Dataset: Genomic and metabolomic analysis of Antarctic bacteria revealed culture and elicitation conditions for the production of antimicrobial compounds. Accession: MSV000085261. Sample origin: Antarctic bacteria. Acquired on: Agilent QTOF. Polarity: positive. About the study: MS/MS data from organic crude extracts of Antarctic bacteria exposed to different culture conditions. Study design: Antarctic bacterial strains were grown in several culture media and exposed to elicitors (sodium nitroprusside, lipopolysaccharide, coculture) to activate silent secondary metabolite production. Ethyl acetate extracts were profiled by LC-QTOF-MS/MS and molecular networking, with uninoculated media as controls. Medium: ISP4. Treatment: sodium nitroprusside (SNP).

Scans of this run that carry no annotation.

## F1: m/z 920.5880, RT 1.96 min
| peak_mz | intensity |
| --- | --- |
| 73.0654 | 45 |
| 99.9055 | 100 |
| 409.2887 | 73 |
| 655.6714 | 82 |

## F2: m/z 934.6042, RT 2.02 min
| peak_mz | intensity |
| --- | --- |
| 258.8722 | 1 |
| 538.2993 | 1 |
| 668.2113 | 1 |
| 684.4297 | 1 |
| 930.1204 | 1 |
| 934.6143 | 100 |

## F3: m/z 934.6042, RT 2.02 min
| peak_mz | intensity |
| --- | --- |
| 563.3774 | 1 |
| 597.3685 | 1 |
| 680.4253 | 1 |
| 723.4473 | 1 |
| 906.6046 | 1 |
| 929.8076 | 1 |
| 934.6131 | 100 |

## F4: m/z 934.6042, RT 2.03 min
| peak_mz | intensity |
| --- | --- |
| 577.4547 | 1 |
| 704.5150 | 1 |
| 786.5490 | 1 |
| 816.5432 | 1 |
| 821.5306 | 1 |
| 823.5231 | 1 |
| 829.1901 | 1 |
| 906.6021 | 2 |
| 907.5995 | 1 |
| 934.6125 | 100 |

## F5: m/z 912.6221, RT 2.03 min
| peak_mz | intensity |
| --- | --- |
| 84.0777 | 5 |
| 86.0919 | 2 |
| 148.0846 | 1 |
| 155.1077 | 1 |
| 185.1201 | 1 |
| 340.2465 | 1 |
| 504.6122 | 1 |
| 643.4520 | 2 |
| 658.4625 | 1 |
| 671.4362 | 1 |
| 895.0283 | 2 |
| 908.3416 | 1 |
| 912.6273 | 100 |

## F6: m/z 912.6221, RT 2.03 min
| peak_mz | intensity |
| --- | --- |
| 84.0736 | 4 |
| 86.0904 | 4 |
| 101.0977 | 1 |
| 185.1163 | 2 |
| 227.1797 | 1 |
| 298.2102 | 2 |
| 340.2804 | 1 |
| 567.3708 | 2 |
| 607.4556 | 1 |
| 615.4098 | 1 |
| 686.4344 | 2 |
| 880.4735 | 1 |
| 894.6183 | 2 |
| 912.6317 | 100 |

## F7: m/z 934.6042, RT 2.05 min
| peak_mz | intensity |
| --- | --- |
| 496.2561 | 1 |
| 551.2549 | 1 |
| 840.3347 | 1 |
| 890.1105 | 1 |
| 906.6202 | 2 |
| 928.7996 | 1 |
| 934.6063 | 100 |

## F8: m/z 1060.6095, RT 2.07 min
| peak_mz | intensity |
| --- | --- |
| 428.1680 | 1 |
| 720.4022 | 1 |
| 931.6337 | 1 |
| 1006.2844 | 1 |
| 1016.5673 | 1 |
| 1016.6036 | 1 |
| 1019.4343 | 1 |
| 1057.5977 | 1 |
| 1060.6182 | 100 |

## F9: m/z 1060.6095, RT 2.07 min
| peak_mz | intensity |
| --- | --- |
| 429.2564 | 1 |
| 509.2862 | 1 |
| 1016.5671 | 1 |
| 1032.6106 | 1 |
| 1056.1488 | 1 |
| 1058.6223 | 1 |
| 1060.6172 | 100 |

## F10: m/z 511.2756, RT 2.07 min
| peak_mz | intensity |
| --- | --- |
| 100.0352 | 2 |
| 162.0506 | 3 |
| 164.0279 | 2 |
| 208.0522 | 2 |
| 382.4581 | 2 |
| 420.2197 | 3 |
| 438.2252 | 3 |
| 459.2403 | 2 |
| 475.2582 | 7 |
| 493.2697 | 13 |
| 494.2650 | 3 |
| 494.2889 | 2 |
| 495.2646 | 3 |
| 511.2787 | 100 |

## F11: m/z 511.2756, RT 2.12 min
| peak_mz | intensity |
| --- | --- |
| 109.0985 | 2 |
| 185.0885 | 2 |
| 188.0639 | 2 |
| 243.1712 | 2 |
| 253.1520 | 2 |
| 270.0728 | 2 |
| 420.2158 | 4 |
| 422.2285 | 2 |
| 438.2205 | 3 |
| 475.2615 | 7 |
| 493.2712 | 16 |
| 494.2661 | 6 |
| 495.2758 | 2 |
| 511.2808 | 100 |

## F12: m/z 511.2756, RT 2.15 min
| peak_mz | intensity |
| --- | --- |
| 81.0688 | 24 |
| 140.0689 | 35 |
| 208.0579 | 37 |
| 250.1722 | 26 |
| 279.1706 | 42 |
| 402.1997 | 24 |
| 420.2177 | 80 |
| 421.2245 | 37 |
| 438.2222 | 41 |
| 475.2531 | 49 |
| 476.2555 | 52 |
| 493.2715 | 100 |
| 494.2715 | 31 |
| 511.2799 | 55 |

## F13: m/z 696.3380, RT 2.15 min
| peak_mz | intensity |
| --- | --- |
| 71.0482 | 24 |
| 85.0645 | 25 |
| 257.0986 | 39 |
| 271.1126 | 32 |
| 275.1097 | 39 |
| 285.1319 | 25 |
| 299.1443 | 22 |
| 303.1441 | 83 |
| 304.1427 | 33 |
| 317.1579 | 37 |
| 345.1518 | 56 |
| 373.1847 | 22 |
| 387.1952 | 30 |
| 696.3379 | 100 |

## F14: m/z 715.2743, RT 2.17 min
| peak_mz | intensity |
| --- | --- |
| 89.0561 | 2 |
| 537.4044 | 1 |
| 541.1807 | 2 |
| 576.5078 | 1 |
| 627.2187 | 2 |
| 641.2361 | 1 |
| 655.2466 | 1 |
| 685.9739 | 1 |
| 715.2802 | 100 |

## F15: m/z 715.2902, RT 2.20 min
| peak_mz | intensity |
| --- | --- |
| 57.0352 | 45 |
| 57.0684 | 50 |
| 83.0075 | 84 |
| 85.0293 | 87 |
| 109.0278 | 63 |
| 153.0457 | 69 |
| 251.0821 | 71 |
| 283.1476 | 54 |
| 575.5013 | 80 |
| 627.2604 | 60 |
| 655.2907 | 100 |
| 703.8725 | 45 |

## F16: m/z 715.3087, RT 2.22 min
| peak_mz | intensity |
| --- | --- |
| 71.0505 | 1 |
| 177.1651 | 1 |
| 413.1976 | 1 |
| 576.4903 | 1 |
| 627.2520 | 2 |
| 715.3156 | 100 |

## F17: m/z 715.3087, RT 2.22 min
| peak_mz | intensity |
| --- | --- |
| 53.0039 | 1 |
| 57.0339 | 1 |
| 71.0480 | 1 |
| 99.0479 | 1 |
| 127.0399 | 1 |
| 515.2593 | 1 |
| 575.5084 | 2 |
| 576.5031 | 1 |
| 588.4947 | 1 |
| 628.2586 | 1 |
| 629.2581 | 2 |
| 641.2755 | 1 |
| 710.8494 | 1 |
| 715.3149 | 100 |

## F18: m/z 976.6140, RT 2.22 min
| peak_mz | intensity |
| --- | --- |
| 79.1132 | 1 |
| 168.1743 | 1 |
| 232.1226 | 1 |
| 391.2824 | 1 |
| 550.1282 | 1 |
| 666.3206 | 1 |
| 948.6130 | 1 |
| 972.0297 | 1 |
| 976.6233 | 100 |

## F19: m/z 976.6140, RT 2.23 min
| peak_mz | intensity |
| --- | --- |
| 101.0584 | 1 |
| 466.2805 | 2 |
| 526.2334 | 1 |
| 552.3446 | 1 |
| 741.8806 | 1 |
| 754.0483 | 1 |
| 948.6166 | 1 |
| 976.6198 | 100 |

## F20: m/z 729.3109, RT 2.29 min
| peak_mz | intensity |
| --- | --- |
| 57.0695 | 100 |
| 127.0382 | 80 |
| 229.2183 | 40 |
| 269.0612 | 30 |
| 279.0832 | 48 |
| 427.1888 | 46 |
| 591.4935 | 39 |
| 641.2693 | 47 |

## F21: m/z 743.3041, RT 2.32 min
| peak_mz | intensity |
| --- | --- |
| 71.0503 | 1 |
| 174.8694 | 1 |
| 683.2908 | 2 |
| 743.3130 | 100 |

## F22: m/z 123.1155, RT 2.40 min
| peak_mz | intensity |
| --- | --- |
| 52.9960 | 4 |
| 55.0139 | 25 |
| 57.0280 | 18 |
| 67.0119 | 25 |
| 69.0271 | 13 |
| 76.9968 | 9 |
| 79.0084 | 50 |
| 81.0245 | 100 |
| 82.0274 | 14 |
| 93.0234 | 8 |
| 94.0302 | 2 |
| 95.0385 | 36 |

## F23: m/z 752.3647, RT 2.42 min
| peak_mz | intensity |
| --- | --- |
| 57.0700 | 19 |
| 58.0719 | 3 |
| 71.0490 | 100 |
| 72.0522 | 3 |
| 81.0340 | 6 |
| 85.0634 | 9 |
| 98.0318 | 2 |
| 109.0273 | 18 |
| 127.0391 | 13 |
| 187.0569 | 4 |
| 197.0789 | 4 |
| 257.0992 | 7 |
| 271.1139 | 2 |
| 285.1333 | 8 |

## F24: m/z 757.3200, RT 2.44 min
| peak_mz | intensity |
| --- | --- |
| 85.0616 | 3 |
| 87.0422 | 2 |
| 167.0670 | 3 |
| 183.0649 | 2 |
| 211.1002 | 1 |
| 279.1180 | 7 |
| 285.1325 | 3 |
| 399.1556 | 2 |
| 591.3764 | 3 |
| 606.3297 | 2 |
| 669.2870 | 1 |
| 697.3065 | 2 |
| 753.3680 | 1 |
| 757.3306 | 100 |

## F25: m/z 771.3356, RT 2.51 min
| peak_mz | intensity |
| --- | --- |
| 251.8203 | 1 |
| 409.1813 | 2 |
| 646.2670 | 1 |
| 683.2866 | 2 |
| 766.9219 | 1 |
| 768.8574 | 1 |
| 771.3419 | 100 |

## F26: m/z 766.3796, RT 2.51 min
| peak_mz | intensity |
| --- | --- |
| 71.0468 | 10 |
| 72.0543 | 4 |
| 85.0619 | 12 |
| 127.0378 | 5 |
| 153.0498 | 11 |
| 211.0988 | 6 |
| 257.1086 | 5 |
| 271.1181 | 12 |
| 299.1566 | 5 |
| 345.1455 | 5 |
| 346.1487 | 4 |
| 373.1799 | 7 |
| 387.2080 | 8 |
| 766.3900 | 100 |

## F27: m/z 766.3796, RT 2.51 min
| peak_mz | intensity |
| --- | --- |
| 71.0491 | 100 |
| 109.0298 | 35 |
| 167.0714 | 16 |
| 197.0759 | 23 |
| 198.0819 | 17 |
| 211.0925 | 21 |
| 257.1030 | 42 |
| 271.1191 | 22 |
| 285.1356 | 35 |
| 286.1337 | 16 |
| 299.1485 | 30 |
| 345.1484 | 39 |
| 345.1670 | 24 |
| 766.3787 | 24 |

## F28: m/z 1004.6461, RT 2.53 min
| peak_mz | intensity |
| --- | --- |
| 248.1801 | 1 |
| 621.4579 | 1 |
| 1004.6552 | 100 |

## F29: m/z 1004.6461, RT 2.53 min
| peak_mz | intensity |
| --- | --- |
| 465.2079 | 1 |
| 495.2706 | 1 |
| 580.3350 | 1 |
| 725.5916 | 1 |
| 823.5526 | 1 |
| 829.6130 | 1 |
| 917.5758 | 1 |
| 933.5880 | 1 |
| 1002.2858 | 1 |
| 1004.6571 | 100 |

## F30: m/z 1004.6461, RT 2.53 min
| peak_mz | intensity |
| --- | --- |
| 333.2224 | 2 |
| 450.3000 | 1 |
| 528.7527 | 1 |
| 561.9676 | 1 |
| 565.3631 | 1 |
| 615.3798 | 2 |
| 650.4221 | 1 |
| 823.4769 | 2 |
| 863.5411 | 2 |
| 932.5918 | 2 |
| 960.5865 | 3 |
| 961.5931 | 1 |
| 976.6624 | 3 |
| 1004.6549 | 100 |

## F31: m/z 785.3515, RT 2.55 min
| peak_mz | intensity |
| --- | --- |
| 785.3655 | 100 |

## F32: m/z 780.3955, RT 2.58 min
| peak_mz | intensity |
| --- | --- |
| 71.0482 | 100 |
| 85.0653 | 46 |
| 109.0283 | 27 |
| 127.0391 | 18 |
| 197.0779 | 48 |
| 257.0998 | 22 |
| 271.1145 | 28 |
| 272.1172 | 25 |
| 285.1311 | 56 |
| 299.1468 | 48 |
| 373.1888 | 27 |
| 387.2052 | 34 |
| 388.2007 | 16 |
| 780.4051 | 23 |

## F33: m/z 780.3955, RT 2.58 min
| peak_mz | intensity |
| --- | --- |
| 57.0688 | 68 |
| 71.0495 | 100 |
| 81.0324 | 14 |
| 85.0651 | 63 |
| 86.0668 | 17 |
| 109.0260 | 33 |
| 127.0373 | 11 |
| 132.0671 | 6 |
| 197.0835 | 7 |
| 215.0838 | 8 |
| 257.0993 | 9 |
| 271.1136 | 9 |
| 285.1316 | 24 |
| 299.1483 | 14 |

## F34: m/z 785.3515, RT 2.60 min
| peak_mz | intensity |
| --- | --- |
| 245.2138 | 2 |
| 353.2117 | 4 |
| 549.4962 | 4 |
| 627.3091 | 1 |
| 665.4463 | 1 |
| 705.3157 | 9 |
| 740.1275 | 2 |
| 785.3607 | 100 |

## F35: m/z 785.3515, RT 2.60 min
| peak_mz | intensity |
| --- | --- |
| 57.0315 | 11 |
| 105.1406 | 7 |
| 251.1454 | 13 |
| 266.3060 | 6 |
| 271.1518 | 1 |
| 467.3404 | 5 |
| 575.5078 | 6 |
| 684.3729 | 1 |
| 781.8646 | 2 |
| 785.3544 | 100 |

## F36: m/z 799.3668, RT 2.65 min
| peak_mz | intensity |
| --- | --- |
| 85.0658 | 1 |
| 339.1317 | 1 |
| 365.2838 | 1 |
| 611.2565 | 1 |
| 627.0763 | 1 |
| 711.3091 | 1 |
| 794.9232 | 1 |
| 799.3751 | 100 |

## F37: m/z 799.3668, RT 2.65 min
| peak_mz | intensity |
| --- | --- |
| 85.0323 | 1 |
| 229.0989 | 2 |
| 261.1473 | 1 |
| 272.1172 | 1 |
| 576.1973 | 1 |
| 711.3153 | 1 |
| 725.3306 | 1 |
| 799.3733 | 100 |

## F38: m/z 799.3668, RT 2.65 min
| peak_mz | intensity |
| --- | --- |
| 57.0701 | 6 |
| 71.0494 | 13 |
| 85.0638 | 11 |
| 127.0393 | 6 |
| 280.1132 | 4 |
| 286.1349 | 3 |
| 413.1716 | 2 |
| 467.1970 | 3 |
| 638.0078 | 5 |
| 697.3149 | 5 |
| 711.3149 | 5 |
| 712.3361 | 5 |
| 725.3218 | 5 |
| 799.3738 | 100 |

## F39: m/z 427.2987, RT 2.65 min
| peak_mz | intensity |
| --- | --- |
| 57.0343 | 100 |
| 161.1320 | 41 |
| 241.2236 | 50 |
| 266.2607 | 60 |
| 341.0304 | 22 |
| 367.1983 | 25 |

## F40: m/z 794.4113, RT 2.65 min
| peak_mz | intensity |
| --- | --- |
| 57.0363 | 10 |
| 71.0461 | 6 |
| 85.0646 | 11 |
| 109.0285 | 8 |
| 127.0355 | 10 |
| 145.0806 | 5 |
| 271.1175 | 8 |
| 285.1295 | 17 |
| 299.1470 | 5 |
| 300.1511 | 4 |
| 313.1586 | 5 |
| 373.1801 | 25 |
| 387.2029 | 7 |
| 794.4130 | 100 |

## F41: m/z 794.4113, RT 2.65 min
| peak_mz | intensity |
| --- | --- |
| 57.0705 | 20 |
| 71.0490 | 90 |
| 85.0647 | 48 |
| 197.0805 | 46 |
| 271.1144 | 30 |
| 285.1332 | 60 |
| 286.1370 | 16 |
| 299.1491 | 100 |
| 359.1650 | 13 |
| 360.1678 | 11 |
| 373.1830 | 29 |
| 387.1992 | 18 |
| 401.2166 | 13 |
| 794.4066 | 26 |

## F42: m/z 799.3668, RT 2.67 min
| peak_mz | intensity |
| --- | --- |
| 101.0564 | 4 |
| 157.1197 | 5 |
| 287.1528 | 3 |
| 316.9260 | 2 |
| 351.1741 | 3 |
| 378.4318 | 2 |
| 441.3338 | 3 |
| 579.2298 | 4 |
| 611.2780 | 6 |
| 721.5166 | 2 |
| 722.4832 | 3 |
| 767.4085 | 3 |
| 795.3233 | 2 |
| 799.3726 | 100 |

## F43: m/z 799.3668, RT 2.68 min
| peak_mz | intensity |
| --- | --- |
| 57.0700 | 37 |
| 71.0481 | 15 |
| 81.0289 | 17 |
| 101.0591 | 34 |
| 111.0429 | 12 |
| 127.0416 | 17 |
| 149.1346 | 12 |
| 279.0793 | 16 |
| 356.2164 | 12 |
| 399.1566 | 11 |
| 413.1774 | 15 |
| 711.3126 | 18 |
| 712.3140 | 11 |
| 799.3648 | 100 |

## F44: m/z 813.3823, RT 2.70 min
| peak_mz | intensity |
| --- | --- |
| 57.0690 | 15 |
| 71.0499 | 10 |
| 81.0302 | 1 |
| 85.0637 | 11 |
| 109.0271 | 5 |
| 127.0379 | 3 |
| 285.1375 | 1 |
| 299.1550 | 2 |
| 427.1873 | 2 |
| 711.3202 | 6 |
| 712.3281 | 2 |
| 725.3314 | 5 |
| 726.3306 | 3 |
| 813.3885 | 100 |

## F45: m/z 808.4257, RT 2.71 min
| peak_mz | intensity |
| --- | --- |
| 57.0696 | 100 |
| 71.0488 | 68 |
| 72.0508 | 4 |
| 81.0335 | 4 |
| 85.0652 | 58 |
| 86.0681 | 5 |
| 109.0285 | 17 |
| 127.0386 | 16 |
| 197.0802 | 7 |
| 285.1318 | 15 |
| 287.1320 | 4 |
| 299.1469 | 12 |
| 300.1526 | 5 |
| 314.1624 | 3 |

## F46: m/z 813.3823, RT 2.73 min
| peak_mz | intensity |
| --- | --- |
| 303.1488 | 1 |
| 310.7089 | 1 |
| 589.9623 | 1 |
| 590.4432 | 3 |
| 727.9789 | 1 |
| 799.1208 | 4 |
| 809.1321 | 2 |
| 813.3915 | 100 |

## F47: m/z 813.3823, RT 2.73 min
| peak_mz | intensity |
| --- | --- |
| 745.3456 | 1 |
| 748.4103 | 3 |
| 791.2545 | 2 |
| 813.3867 | 100 |

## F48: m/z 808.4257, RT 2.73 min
| peak_mz | intensity |
| --- | --- |
| 71.0504 | 7 |
| 85.0644 | 22 |
| 127.0409 | 4 |
| 197.0765 | 7 |
| 230.1230 | 9 |
| 285.1343 | 6 |
| 299.1497 | 6 |
| 313.1578 | 4 |
| 314.1805 | 5 |
| 388.1937 | 4 |
| 401.2046 | 5 |
| 795.0077 | 13 |
| 803.0208 | 8 |
| 808.4311 | 100 |

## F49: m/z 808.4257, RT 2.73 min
| peak_mz | intensity |
| --- | --- |
| 57.0687 | 43 |
| 71.0485 | 88 |
| 85.0641 | 77 |
| 85.0982 | 26 |
| 188.0982 | 63 |
| 285.1313 | 100 |
| 313.1569 | 31 |
| 397.2457 | 25 |
| 540.3306 | 23 |
| 612.3641 | 27 |
| 707.5052 | 28 |
| 724.4898 | 26 |
| 727.4082 | 24 |
| 776.3178 | 30 |

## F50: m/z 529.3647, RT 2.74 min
| peak_mz | intensity |
| --- | --- |
| 275.1236 | 6 |
| 446.2314 | 2 |
| 465.3245 | 6 |
| 485.3454 | 2 |
| 513.2274 | 1 |
| 515.2435 | 20 |
| 529.3653 | 100 |

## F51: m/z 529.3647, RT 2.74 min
| peak_mz | intensity |
| --- | --- |
| 69.0680 | 40 |
| 97.0967 | 31 |
| 163.0682 | 23 |
| 191.0474 | 64 |
| 198.1380 | 61 |
| 222.0407 | 60 |
| 247.0316 | 69 |
| 253.0558 | 63 |
| 334.0739 | 38 |
| 405.0774 | 31 |
| 405.1052 | 31 |
| 408.2455 | 35 |
| 487.2466 | 33 |
| 515.2503 | 100 |

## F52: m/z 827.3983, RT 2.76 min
| peak_mz | intensity |
| --- | --- |
| 827.4063 | 100 |

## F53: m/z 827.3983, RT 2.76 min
| peak_mz | intensity |
| --- | --- |
| 57.0686 | 2 |
| 85.0634 | 1 |
| 827.4055 | 100 |

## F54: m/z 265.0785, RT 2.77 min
| peak_mz | intensity |
| --- | --- |
| 136.0395 | 100 |
| 164.0326 | 18 |
| 164.0444 | 7 |
| 165.0334 | 16 |
| 182.9251 | 6 |
| 192.0891 | 15 |
| 194.9742 | 13 |
| 219.0721 | 8 |
| 237.0893 | 67 |
| 265.0766 | 4 |

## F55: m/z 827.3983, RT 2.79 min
| peak_mz | intensity |
| --- | --- |
| 740.3624 | 6 |
| 822.8510 | 2 |
| 827.4060 | 100 |

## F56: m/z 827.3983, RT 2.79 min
| peak_mz | intensity |
| --- | --- |
| 71.0483 | 10 |
| 166.1265 | 4 |
| 317.1549 | 9 |
| 527.1592 | 4 |
| 569.2700 | 1 |
| 623.2513 | 4 |
| 770.6723 | 3 |
| 812.5585 | 4 |
| 827.3990 | 100 |

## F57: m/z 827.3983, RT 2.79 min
| peak_mz | intensity |
| --- | --- |
| 57.0709 | 36 |
| 71.0490 | 26 |
| 85.0656 | 18 |
| 275.1929 | 15 |
| 317.1653 | 17 |
| 322.1243 | 13 |
| 347.2593 | 14 |
| 399.7175 | 11 |
| 423.1979 | 18 |
| 725.3271 | 17 |
| 725.3594 | 14 |
| 739.3397 | 21 |
| 753.3898 | 11 |
| 827.4037 | 100 |

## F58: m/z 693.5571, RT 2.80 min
| peak_mz | intensity |
| --- | --- |
| 292.1886 | 1 |
| 417.3273 | 1 |
| 477.3503 | 1 |
| 531.3819 | 1 |
| 552.5063 | 1 |
| 693.5642 | 100 |

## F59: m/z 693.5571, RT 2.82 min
| peak_mz | intensity |
| --- | --- |
| 69.0326 | 1 |
| 111.0803 | 1 |
| 117.0878 | 1 |
| 341.1592 | 1 |
| 357.0369 | 1 |
| 382.2013 | 1 |
| 407.2148 | 1 |
| 428.2263 | 1 |
| 484.2907 | 1 |
| 552.5025 | 2 |
| 553.5078 | 1 |
| 554.5008 | 1 |
| 591.3763 | 1 |
| 693.5660 | 100 |

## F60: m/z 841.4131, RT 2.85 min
| peak_mz | intensity |
| --- | --- |
| 253.0706 | 2 |
| 455.3410 | 5 |
| 798.5345 | 3 |
| 841.4116 | 100 |
